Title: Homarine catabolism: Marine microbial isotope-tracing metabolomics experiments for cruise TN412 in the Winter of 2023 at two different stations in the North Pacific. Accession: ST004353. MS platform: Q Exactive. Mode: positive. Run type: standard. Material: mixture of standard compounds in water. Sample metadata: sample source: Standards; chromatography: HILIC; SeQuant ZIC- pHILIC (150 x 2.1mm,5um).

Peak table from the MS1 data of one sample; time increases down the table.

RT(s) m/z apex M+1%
459 73.077 5.8e4 -
459 141.114 4.7e4 -
459 101.108 3.7e4 -
459 132.066 3.4e4 -
460 114.055 8.5e4 -
460 230.125 6.0e4 -
460 86.032 3.7e4 -
460 82.066 5.5e4 -
460 321.118 5.1e4 -
461 173.011 1.4e5 -
461 100.040 5.4e4 -
461 207.062 4.9e4 -
461 77.039 4.0e4 -
462 388.208 2.0e5 -
462 113.110 1.9e5 -
462 383.400 6.2e4 -
462 150.027 4.8e4 -
462 98.985 4.1e4 -
464 292.014 5.4e4 -
464 223.096 3.9e4 -
466 217.107 6.1e4 -
466 316.188 3.8e4 -
467 259.148 5.5e4 -
468 64.017 7.1e4 -
468 220.118 5.3e4 -
470 167.037 1.1e5 -
470 339.264 8.5e4 -
470 180.159 7.2e4 -
470 88.051 5.6e4 -
470 164.067 5.0e4 -
470 115.123 4.5e4 -
471 116.071 6.1e4 -
471 292.998 6.1e4 -
471 336.326 4.8e4 -
471 358.091 2.0e5 -
471 99.056 1.3e5 -
471 182.012 6.9e4 -
472 115.948 1.4e5 -
472 136.994 9.9e4 -
472 178.828 7.0e4 -
472 210.058 6.0e4 -
472 227.177 5.3e4 -
472 106.051 4.1e4 -
473 113.109 1.7e5 -
473 357.002 1.3e5 -
474 179.628 1.3e5 -
474 178.385 1.3e5 -
474 104.969 1.3e5 -
474 90.917 1.1e5 -
474 160.994 1.1e5 -
474 134.007 1.1e5 -
474 148.958 9.3e4 -
474 343.100 8.6e4 -
474 101.071 6.6e4 -
474 380.072 6.2e4 -
474 86.032 5.7e4 -
474 307.139 5.5e4 -
475 101.060 1.5e5 -
475 237.058 1.3e5 -
475 103.087 7.5e4 -
475 157.097 6.2e4 -
476 352.197 1.6e5 -
476 366.176 1.2e5 -
476 106.948 6.7e4 -
476 166.050 6.6e4 -
477 203.091 9.5e4 -
477 274.274 7.7e4 -
477 73.065 5.8e4 -
478 168.985 1.3e5 -
478 198.185 8.1e4 -
478 383.217 6.7e4 -
478 126.092 6.4e4 -
478 149.117 5.5e4 -
478 112.421 4.7e4 -
479 90.092 1.7e5 -
479 336.326 8.2e4 -
479 145.105 6.9e4 -
479 111.805 5.9e4 -
480 338.144 1.9e5 -
480 269.035 9.9e4 -
480 318.155 9.2e4 -
480 203.369 9.2e4 -
480 204.881 9.0e4 -
480 186.995 6.7e4 -
481 129.066 1.5e5 -
481 111.056 8.4e4 -
481 319.055 6.8e4 -
481 152.047 5.4e4 -
481 125.108 1.1e5 -
481 126.053 4.7e4 -
481 91.042 3.6e4 -
482 117.055 1.3e5 -
482 75.100 1.2e5 -
483 128.954 2.1e5 -
483 123.944 4.2e4 -
484 193.134 7.2e4 -
484 88.051 4.0e4 -
485 69.071 1.2e5 -
485 145.050 1.2e5 -
485 387.153 8.4e4 -
